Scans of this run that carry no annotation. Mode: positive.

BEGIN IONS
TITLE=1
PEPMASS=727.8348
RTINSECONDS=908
266.2474 8
278.2482 5
285.2587 21
286.2624 6
292.2636 5
293.2628 5
302.2849 12
303.2874 6
344.2924 7
362.3028 23
363.3049 4
550.4960 16
551.4991 8
568.5063 53
569.5096 22
570.5140 6
586.5172 100
587.5201 59
588.5267 16
648.4774 13
709.5219 6
710.5316 5
END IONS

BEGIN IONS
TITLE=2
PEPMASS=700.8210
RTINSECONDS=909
261.2571 4
279.2689 6
280.2629 5
306.2784 7
395.2590 4
396.2580 3
439.3043 3
555.4920 3
559.5066 100
560.5087 36
561.5137 15
562.5165 4
572.4987 5
573.5085 5
586.5190 3
END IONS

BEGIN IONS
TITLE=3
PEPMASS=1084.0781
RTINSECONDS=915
355.2409 2
439.2562 3
491.3253 11
492.3308 5
509.3381 3
510.3441 2
517.3051 2
535.3174 11
536.3209 4
551.3114 8
552.3137 3
553.1562 2
553.3265 100
553.3959 1
554.3301 48
555.3337 10
904.7540 2
END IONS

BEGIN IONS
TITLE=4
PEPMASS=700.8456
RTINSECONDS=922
279.2697 6
285.2599 3
306.2776 10
348.2854 3
395.2559 3
396.2528 3
499.5037 3
539.2568 3
554.4902 7
559.5058 100
560.5087 41
561.5114 12
562.5169 5
572.5013 4
573.5069 3
574.5090 4
END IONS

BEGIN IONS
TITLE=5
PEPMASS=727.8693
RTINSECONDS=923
207.2100 7
266.2478 6
285.2575 17
286.2593 8
292.2626 7
302.2819 10
303.2858 4
362.3049 18
363.3080 6
442.2649 4
550.4956 20
551.4971 11
568.5069 51
569.5091 22
570.5162 7
586.5175 100
587.5200 40
588.5254 12
589.5381 4
648.4698 4
666.4827 4
709.5223 5
END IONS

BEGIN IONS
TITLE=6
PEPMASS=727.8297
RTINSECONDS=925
207.2100 4
266.2492 8
285.2573 18
286.2607 5
292.2614 7
302.2845 13
344.2949 7
362.3061 15
363.3093 6
550.4959 10
551.5015 8
568.5054 44
569.5084 17
570.5120 8
586.5170 100
587.5203 46
588.5259 11
589.5294 4
648.4752 5
666.4849 4
700.5208 5
709.5285 6
END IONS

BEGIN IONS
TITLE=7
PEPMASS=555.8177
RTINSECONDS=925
351.2773 100
352.2789 37
END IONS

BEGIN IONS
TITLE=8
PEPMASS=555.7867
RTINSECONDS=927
351.2780 100
352.2811 45
509.3349 14
553.3250 15
END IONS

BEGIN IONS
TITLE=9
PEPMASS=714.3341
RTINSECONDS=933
252.2316 13
285.2581 25
287.2728 8
300.2670 8
302.2819 22
303.2857 8
304.2995 11
348.2895 20
350.3053 10
536.4819 16
538.4972 9
554.4904 46
555.4957 19
556.5095 34
557.5090 14
572.5028 100
573.5048 44
574.5184 59
575.5218 31
576.5315 11
586.5154 14
587.5194 10
END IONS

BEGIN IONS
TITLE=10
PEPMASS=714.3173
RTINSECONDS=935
207.2120 12
252.2321 15
278.2465 13
285.2575 25
286.2602 9
302.2831 20
348.2887 25
349.2924 13
350.3061 7
536.4827 13
554.4921 38
555.4963 21
556.5048 26
559.5083 14
560.5131 9
568.5049 9
572.5015 100
573.5059 35
574.5161 62
575.5208 16
586.5179 14
695.5068 8
END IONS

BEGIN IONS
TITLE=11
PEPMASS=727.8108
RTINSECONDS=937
207.2087 5
266.2489 5
285.2574 16
286.2597 5
292.2646 4
302.2834 10
303.2839 4
344.2923 3
345.2968 6
360.2946 3
362.3045 18
363.3101 5
550.4960 16
551.4996 4
568.5068 49
569.5096 19
586.5171 100
587.5209 54
588.5284 11
648.4705 7
709.5209 6
710.5270 5
END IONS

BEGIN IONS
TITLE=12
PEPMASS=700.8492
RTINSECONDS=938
261.2589 7
263.2337 4
279.2673 9
306.2786 11
321.2771 6
395.2538 4
420.2896 4
438.2982 4
559.4555 4
559.5063 100
560.5107 47
561.5164 16
562.5181 3
568.5120 3
570.5170 3
572.5031 7
573.5044 6
574.5039 3
586.5198 6
587.5205 3
END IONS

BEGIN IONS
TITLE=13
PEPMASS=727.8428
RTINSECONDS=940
207.2100 5
249.2211 4
266.2459 12
285.2572 17
286.2629 4
292.2628 5
293.2673 4
302.2837 16
344.2941 5
362.3026 18
363.3094 6
550.4966 22
551.4945 8
552.5092 4
568.5076 45
569.5099 15
586.5170 100
587.5201 42
588.5255 15
589.5359 5
648.4744 4
710.5242 3
END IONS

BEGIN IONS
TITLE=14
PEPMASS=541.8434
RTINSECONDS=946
199.1243 3
200.1300 10
205.1943 4
337.2631 100
338.2659 24
339.2710 4
END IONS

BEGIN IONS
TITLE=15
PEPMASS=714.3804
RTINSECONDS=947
285.2570 27
286.2612 12
302.2837 29
303.2853 12
304.2981 17
348.2889 34
362.3038 12
536.4813 22
541.4488 66
542.4514 19
554.4896 48
555.4929 30
556.5066 29
557.5095 15
568.5038 15
569.5110 17
572.5017 100
573.5040 52
574.5157 84
575.5210 32
586.5181 24
587.5206 14
END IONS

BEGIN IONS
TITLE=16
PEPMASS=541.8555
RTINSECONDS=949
200.1308 10
205.1949 3
225.1376 2
337.2193 2
337.2627 100
338.2657 45
339.2703 4
END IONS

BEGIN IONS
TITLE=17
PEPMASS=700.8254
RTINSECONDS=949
279.2678 7
306.2784 7
307.2815 3
395.2543 5
541.4496 15
542.4528 7
554.4932 2
556.5009 3
559.5063 100
560.5095 33
561.5123 8
562.5157 3
572.5010 5
573.5131 3
574.5122 4
END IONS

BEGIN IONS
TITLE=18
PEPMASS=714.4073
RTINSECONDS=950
207.2109 18
252.2316 11
285.2567 27
286.2603 9
302.2843 29
303.2871 11
304.2975 12
348.2883 22
536.4806 15
537.4874 9
554.4908 39
555.4957 29
556.5049 31
557.5092 16
559.5091 13
568.5036 10
572.5017 100
573.5063 41
574.5141 48
575.5184 23
586.5165 30
587.5214 18
END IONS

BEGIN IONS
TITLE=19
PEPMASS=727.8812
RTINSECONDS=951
207.2123 4
266.2475 5
285.2573 27
286.2574 4
292.2647 7
302.2833 12
303.2859 5
331.2821 4
362.3052 18
363.3087 4
550.4975 16
551.5010 7
568.5074 47
569.5087 20
570.5123 4
586.5180 100
587.5200 48
588.5250 19
648.4728 4
667.4873 4
700.5288 4
709.5244 8
END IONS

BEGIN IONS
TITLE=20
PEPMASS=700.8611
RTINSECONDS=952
261.2574 3
263.2346 4
279.2686 7
280.2721 3
302.2819 3
306.2782 12
307.2822 2
348.2851 2
395.2518 4
438.2971 4
559.5066 100
560.5103 41
561.5153 16
562.5175 3
572.4982 3
573.5092 2
END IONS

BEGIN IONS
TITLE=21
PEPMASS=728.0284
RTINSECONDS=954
207.2104 7
266.2458 3
278.2469 3
285.2565 23
286.2612 6
292.2610 4
302.2856 9
344.2920 6
362.3041 20
363.3079 5
442.2731 3
550.4975 15
551.4979 6
568.5070 35
569.5087 20
586.5180 100
587.5206 42
588.5244 12
589.5308 3
648.4705 6
709.5254 6
710.5317 3
END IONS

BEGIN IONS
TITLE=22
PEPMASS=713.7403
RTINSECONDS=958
285.2558 18
286.2627 16
302.2837 24
303.2840 12
304.2997 14
348.2868 19
362.3023 12
536.4815 13
537.4810 13
554.4912 44
555.4941 17
556.5044 19
559.5052 15
568.5055 33
569.5097 19
572.5021 100
573.5040 54
574.5186 57
575.5192 19
586.5155 66
587.5206 19
700.5231 14
END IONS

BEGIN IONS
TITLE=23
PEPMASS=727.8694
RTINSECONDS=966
207.2107 4
266.2461 4
285.2567 15
286.2615 6
292.2623 4
302.2831 13
344.2948 4
362.3052 13
363.3082 5
550.4969 13
551.5016 4
568.5072 41
569.5098 19
570.5172 8
586.5173 100
587.5199 50
588.5273 12
589.5308 4
648.4739 4
700.5288 3
709.5270 5
711.5391 3
END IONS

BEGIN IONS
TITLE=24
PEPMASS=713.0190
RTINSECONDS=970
207.2117 11
252.2324 12
285.2576 49
302.2821 38
303.2847 11
348.2892 24
362.3033 27
536.4800 18
550.4943 11
554.4913 51
555.4953 16
556.5068 23
557.5103 18
559.5044 10
568.5067 32
569.5095 19
572.5021 100
573.5052 40
574.5170 58
575.5192 13
586.5168 97
587.5213 44
END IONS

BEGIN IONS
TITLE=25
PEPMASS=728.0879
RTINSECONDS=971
207.2117 8
266.2484 8
285.2574 17
286.2600 5
292.2632 5
302.2841 9
344.2923 7
362.3052 22
363.3096 5
550.4957 13
551.5005 6
552.5077 5
568.5070 46
569.5104 20
570.5164 6
586.5166 100
587.5210 59
588.5297 17
589.5386 8
700.5237 7
709.5258 4
711.5385 4
END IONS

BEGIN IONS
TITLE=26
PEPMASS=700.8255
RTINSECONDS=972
261.2553 5
279.2654 6
280.2703 4
306.2776 11
307.2785 2
395.2578 4
420.2862 3
559.5065 100
560.5107 43
561.5111 10
562.5204 4
572.4985 7
573.5078 4
574.5093 3
586.5189 5
587.5206 4
END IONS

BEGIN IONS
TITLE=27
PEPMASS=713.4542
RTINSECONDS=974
278.2485 11
285.2564 22
286.2599 10
302.2840 22
304.2994 12
330.2793 9
348.2900 19
362.3031 18
536.4788 10
550.4991 8
554.4910 30
555.4927 10
556.5074 20
568.5067 33
569.5071 19
572.5018 100
573.5059 28
574.5151 41
575.5201 18
586.5165 81
587.5200 27
588.5214 14
END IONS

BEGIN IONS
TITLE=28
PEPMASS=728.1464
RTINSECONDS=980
207.2099 5
249.2205 5
266.2479 5
285.2576 17
292.2606 6
302.2839 12
303.2870 5
362.3039 17
363.3080 7
550.4969 9
551.5009 10
568.5062 36
569.5096 14
570.5209 12
571.5259 5
586.5172 100
587.5195 46
588.5309 32
589.5355 14
700.5271 4
709.5252 7
711.5401 4
END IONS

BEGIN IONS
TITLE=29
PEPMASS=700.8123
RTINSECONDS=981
261.2559 5
263.2349 3
279.2703 6
280.2679 5
306.2800 9
348.2869 4
395.2537 3
438.2896 3
536.4825 3
554.4926 3
559.5076 100
560.5096 46
561.5137 10
562.5153 5
568.5047 3
572.5032 4
573.5021 5
586.5176 6
587.5240 3
END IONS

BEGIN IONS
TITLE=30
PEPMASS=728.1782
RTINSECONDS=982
207.2109 6
266.2485 8
285.2582 16
286.2606 5
292.2623 9
302.2839 12
344.2947 6
362.3057 22
363.3091 5
364.3185 6
550.4983 13
551.4971 10
552.5025 6
568.5068 35
569.5117 20
570.5209 16
571.5230 7
586.5178 100
587.5209 39
588.5317 37
589.5322 12
709.5261 5
END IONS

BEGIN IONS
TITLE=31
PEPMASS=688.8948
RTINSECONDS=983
280.2635 12
306.2801 4
383.2530 4
547.5080 100
548.5082 39
549.5078 10
587.5251 7
END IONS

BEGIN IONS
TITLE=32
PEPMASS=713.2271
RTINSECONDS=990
207.2083 14
285.2568 36
286.2605 12
302.2849 20
304.3003 15
348.2898 23
362.3056 21
363.3074 12
536.4794 16
550.4945 15
554.4919 33
555.4941 22
556.5021 18
568.5067 37
569.5074 25
572.5027 100
573.5039 33
574.5178 32
575.5203 16
586.5178 97
587.5211 46
660.5268 24
END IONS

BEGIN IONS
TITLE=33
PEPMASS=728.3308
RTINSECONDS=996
207.2106 8
266.2480 7
285.2580 23
292.2629 8
302.2831 13
344.2925 9
362.3045 20
363.3077 7
364.3216 12
550.4958 20
551.5028 6
568.5065 33
569.5090 19
570.5200 28
571.5229 9
586.5175 100
587.5195 49
588.5322 60
589.5348 23
590.5435 7
660.5341 10
709.5251 6
END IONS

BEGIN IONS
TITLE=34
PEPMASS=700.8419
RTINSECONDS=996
261.2564 3
263.2365 3
279.2664 5
285.2568 4
306.2800 10
321.2786 3
395.2516 4
544.4982 3
559.5062 100
560.4280 3
560.5092 34
561.5139 7
562.5216 3
569.5170 3
572.5010 8
573.5012 3
586.5173 3
587.5197 3
588.5300 4
END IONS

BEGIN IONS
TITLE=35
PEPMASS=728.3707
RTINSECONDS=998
207.2121 7
285.2576 14
286.2608 7
292.2647 8
302.2840 21
304.2993 8
344.2950 7
362.3041 21
363.3078 8
364.3199 11
550.4990 12
551.5013 7
568.5064 41
569.5106 30
570.5211 23
571.5268 7
586.5177 100
587.5212 46
588.5320 58
589.5367 34
660.5315 10
709.5288 5
END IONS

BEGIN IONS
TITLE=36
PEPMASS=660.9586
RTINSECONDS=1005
173.0205 8
180.0421 8
235.2422 5
239.2387 5
253.2537 5
261.2580 13
263.2730 8
279.2674 40
280.2720 11
281.2823 11
297.2791 12
298.2832 5
377.2466 6
395.2537 25
396.2581 9
519.5092 8
520.5162 6
521.4911 19
617.4880 100
618.4927 28
619.4953 9
636.5297 6
END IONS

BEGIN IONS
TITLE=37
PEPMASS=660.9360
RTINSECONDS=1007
165.1639 6
173.0216 9
180.0413 8
237.0884 5
253.2519 5
261.2569 14
263.2719 12
279.2681 40
280.2708 17
281.2855 7
282.2836 7
297.2793 15
395.2545 29
396.2576 14
497.3376 8
519.5138 12
521.4896 18
522.4956 6
617.4895 100
618.4915 46
619.4967 13
634.5146 5
END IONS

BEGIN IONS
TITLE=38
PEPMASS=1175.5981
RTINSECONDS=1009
221.2242 2
261.2571 2
279.2664 7
281.2855 2
297.2779 2
377.2480 2
395.2537 5
396.2585 2
519.5114 1
521.4894 4
617.4892 48
618.4908 17
619.4963 5
658.5128 2
660.5309 100
661.5339 51
662.5368 13
663.5396 2
664.5544 2
END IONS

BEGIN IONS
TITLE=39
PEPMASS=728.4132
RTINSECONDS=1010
207.2107 9
266.2472 7
285.2563 21
292.2623 10
302.2833 15
304.2995 13
344.2952 6
362.3046 27
364.3202 11
550.4963 13
551.5017 7
552.5124 9
568.5070 33
569.5106 16
570.5222 38
571.5244 14
586.5179 100
587.5201 50
588.5327 77
589.5352 31
590.5396 8
660.5302 10
END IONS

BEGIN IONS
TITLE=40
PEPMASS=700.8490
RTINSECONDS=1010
245.2256 5
279.2688 7
306.2786 10
395.2585 4
438.2968 4
559.5068 100
560.5104 44
561.5158 13
562.5202 4
572.4990 3
573.5010 4
END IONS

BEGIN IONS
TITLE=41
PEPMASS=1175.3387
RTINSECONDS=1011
279.2673 4
395.2534 5
559.5051 8
617.4880 43
618.4919 25
619.4945 6
660.5306 100
661.5327 42
662.5352 14
663.5411 8
729.5584 3
END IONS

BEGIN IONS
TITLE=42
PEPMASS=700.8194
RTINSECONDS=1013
245.2233 3
279.2677 5
285.2582 4
306.2769 9
307.2800 4
348.2894 5
420.2865 4
538.4928 3
554.4941 3
559.5066 100
560.5098 43
561.5151 13
572.5032 8
573.5034 5
574.5122 5
586.5170 7
588.5369 5
589.5355 3
END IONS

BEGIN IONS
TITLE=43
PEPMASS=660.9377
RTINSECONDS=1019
155.0121 7
173.0222 13
180.0414 7
235.2433 4
261.2570 7
263.2736 10
279.2674 41
280.2707 13
281.2854 7
297.2789 11
377.2445 6
395.2538 34
396.2578 11
519.5095 5
521.4907 14
522.4960 5
617.4892 100
618.4911 40
619.4891 12
634.5140 5
657.4494 6
658.4500 7
END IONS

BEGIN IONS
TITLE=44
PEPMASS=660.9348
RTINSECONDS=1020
173.0215 11
180.0418 5
235.2427 6
261.2560 21
263.2726 9
264.2751 6
279.2668 31
280.2702 8
281.2832 13
297.2800 10
298.2816 6
377.2444 6
395.2533 38
396.2599 12
519.5112 7
521.4916 11
617.4886 100
618.4913 39
619.4931 8
620.5002 6
636.5295 6
658.4519 8
END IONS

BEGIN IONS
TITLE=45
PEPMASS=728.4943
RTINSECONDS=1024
266.2485 10
285.2565 25
292.2634 9
302.2833 18
304.2984 16
344.2941 10
362.3042 28
363.3074 11
364.3181 7
550.4945 14
551.5003 7
552.5137 11
568.5069 45
569.5111 16
570.5220 35
571.5261 19
586.5175 100
587.5214 46
588.5333 80
589.5352 24
660.5320 17
661.5356 7
END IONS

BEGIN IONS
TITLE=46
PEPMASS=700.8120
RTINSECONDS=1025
261.2563 4
263.2376 5
279.2684 5
279.3126 3
285.2590 3
294.2786 3
306.2789 7
395.2513 4
438.2975 7
554.4934 4
559.5073 100
560.5094 59
561.5150 11
562.5115 4
570.5184 4
572.5002 8
574.5142 6
586.5235 7
588.5349 4
END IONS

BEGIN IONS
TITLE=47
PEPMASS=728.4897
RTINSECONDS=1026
207.2117 9
285.2575 17
302.2827 13
304.2988 15
344.2929 9
362.3051 29
363.3095 9
364.3193 10
550.4946 12
552.5108 18
568.5061 37
569.5112 21
570.5219 47
571.5266 18
586.5178 93
587.5212 64
588.5326 100
589.5355 41
590.5444 13
660.5299 13
661.5353 8
711.5410 10
END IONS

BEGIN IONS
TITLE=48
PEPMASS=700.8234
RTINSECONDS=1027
207.2076 3
261.2559 4
279.2656 5
306.2770 10
395.2519 5
438.2924 6
554.4953 4
555.4937 4
559.5073 100
560.5099 38
561.5135 12
568.5104 5
569.5110 3
572.5037 7
573.5064 4
586.5189 6
587.5233 4
588.5312 5
589.5353 4
698.5413 4
END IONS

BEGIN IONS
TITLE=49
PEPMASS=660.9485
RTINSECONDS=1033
173.0199 6
180.0407 5
221.2263 13
235.2418 5
261.2575 13
263.2731 8
279.2684 44
280.2702 11
281.2845 18
297.2781 17
377.2437 7
384.2381 5
392.2372 5
395.2537 42
396.2587 7
519.5155 9
521.4894 11
617.4880 100
618.4917 46
619.4949 14
620.4945 6
636.5256 5
END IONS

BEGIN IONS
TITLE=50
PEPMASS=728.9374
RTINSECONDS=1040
207.2113 8
285.2568 21
292.2630 12
302.2839 16
304.2992 22
305.3026 8
362.3036 20
363.3064 8
364.3188 8
550.4962 10
552.5081 12
568.5068 37
569.5098 19
570.5228 42
571.5269 19
572.5281 8
586.5186 97
587.5204 48
588.5321 100
589.5357 42
590.5422 11
660.5290 14
END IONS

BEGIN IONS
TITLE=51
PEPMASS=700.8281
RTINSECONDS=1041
263.2364 6
279.2661 5
306.2775 9
307.2832 6
395.2529 5
438.2987 5
559.5065 100
560.5101 39
561.5170 14
562.5209 5
570.5205 4
572.4963 4
573.5038 6
586.5142 5
589.5374 5
END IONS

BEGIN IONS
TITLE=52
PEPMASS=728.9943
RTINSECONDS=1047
266.2471 8
285.2569 11
302.2841 11
304.2995 19
305.3014 6
344.2957 8
362.3051 21
364.3210 11
550.4959 10
551.4955 6
552.5129 9
567.4280 5
568.5058 28
569.5105 15
570.5222 48
571.5255 17
586.5176 64
587.5206 32
588.5329 100
589.5359 43
590.5412 9
660.5297 14
END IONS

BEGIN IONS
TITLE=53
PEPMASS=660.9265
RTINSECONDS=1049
173.0204 8
179.1787 5
180.0421 7
207.2114 5
209.1877 5
222.2280 5
253.2521 5
261.2580 17
263.2745 8
279.2686 56
280.2726 15
281.2813 12
297.2789 14
377.2429 5
395.2539 45
396.2587 9
519.5127 8
521.4896 15
617.4885 100
618.4929 47
619.4965 15
636.5283 7
END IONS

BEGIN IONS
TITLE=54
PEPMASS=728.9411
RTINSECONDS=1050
249.2204 6
266.2460 7
285.2570 21
287.2729 10
302.2826 13
304.2995 27
305.3018 7
344.2950 10
362.3043 25
364.3199 9
550.4941 8
552.5128 17
553.5118 7
568.5083 39
569.5119 14
570.5217 49
571.5259 27
586.5163 66
587.5209 34
588.5333 100
589.5377 62
590.5432 14
END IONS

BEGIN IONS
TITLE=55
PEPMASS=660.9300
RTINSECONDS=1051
173.0216 10
180.0424 5
207.2088 9
221.2265 11
223.2046 6
235.2448 6
261.2567 10
262.2606 6
263.2725 10
279.2684 42
280.2713 7
281.2830 12
297.2786 15
377.2444 7
395.2545 45
396.2575 12
519.5129 12
520.5161 8
521.4908 20
617.4875 100
618.4926 42
619.4948 9
END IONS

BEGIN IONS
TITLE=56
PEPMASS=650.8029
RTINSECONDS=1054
272.2669 4
283.2614 5
383.2539 5
509.4912 100
510.4932 36
511.4958 14
END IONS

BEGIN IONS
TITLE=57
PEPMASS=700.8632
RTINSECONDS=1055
279.2671 6
306.2810 9
509.4911 8
557.4932 4
559.5060 100
560.5101 32
561.5147 12
END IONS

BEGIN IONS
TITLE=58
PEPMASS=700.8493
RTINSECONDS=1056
261.2538 4
279.2693 7
306.2797 9
358.7282 4
528.8422 6
557.5032 5
559.5053 100
560.5095 35
561.5172 11
572.5024 4
573.5046 5
650.4937 5
651.5099 7
660.5309 21
661.5341 9
686.5432 10
687.5484 5
END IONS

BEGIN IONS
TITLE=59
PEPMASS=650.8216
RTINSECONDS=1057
267.2701 6
268.2627 8
509.4908 100
510.4947 38
511.4980 8
559.5067 5
END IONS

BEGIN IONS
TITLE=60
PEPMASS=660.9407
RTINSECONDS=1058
173.0210 7
180.0406 5
193.1936 4
221.2273 8
223.2052 5
261.2567 14
263.2716 8
279.2682 26
280.2693 7
281.2834 9
297.2787 18
377.2456 4
395.2540 35
396.2576 5
519.5131 5
520.5159 4
521.4901 11
534.8525 5
617.4890 100
618.4912 39
619.4905 12
650.5086 5
END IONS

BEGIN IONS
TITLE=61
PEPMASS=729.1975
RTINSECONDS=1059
207.2118 9
266.2474 10
285.2568 25
302.2814 14
304.3001 23
344.2958 11
362.3043 24
363.3059 9
550.4992 9
551.5033 9
552.5128 16
553.5175 10
568.5079 30
569.5098 14
570.5219 58
571.5236 32
572.5310 9
586.5172 63
587.5204 41
588.5332 100
589.5344 51
590.5397 19
END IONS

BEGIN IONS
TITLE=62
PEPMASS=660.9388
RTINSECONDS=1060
173.0216 7
179.1787 6
180.0406 7
181.1967 8
221.2278 5
223.2431 6
235.2395 10
261.2575 8
263.2723 10
279.2684 43
280.2708 17
281.2847 10
297.2778 13
377.2410 12
395.2564 45
396.2607 14
519.5086 7
521.4874 9
617.4890 100
618.4928 48
619.4929 15
636.5267 7
END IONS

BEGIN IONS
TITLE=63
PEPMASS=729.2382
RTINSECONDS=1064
285.2566 14
302.2843 14
304.2990 24
344.2935 8
362.2440 9
362.3052 26
364.3203 10
550.5010 10
552.5111 20
568.5074 19
569.5107 12
570.5231 51
571.5285 20
572.5284 9
586.5182 48
587.5216 29
588.5323 100
589.5367 35
590.5422 12
660.5289 14
661.5326 9
711.5406 10
END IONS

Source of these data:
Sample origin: Sorangium cellulosum
Instrument: maXis 4G
Sample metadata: method: auto-MS2; strain: So ce38; extract: culture extract; medium: H medium
Project: Sorangium cellulosum So ce38 and So ceGT47, various media, auto-MS2 and SPL-MS2
Keywords: myxobacteria, Sorangium cellulosum, SPL-MS2
Accession: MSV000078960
